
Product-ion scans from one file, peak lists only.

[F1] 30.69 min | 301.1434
major (10-100%) | 149.0225 301.1401
minor (0-10%) | 121.0280 150.0286
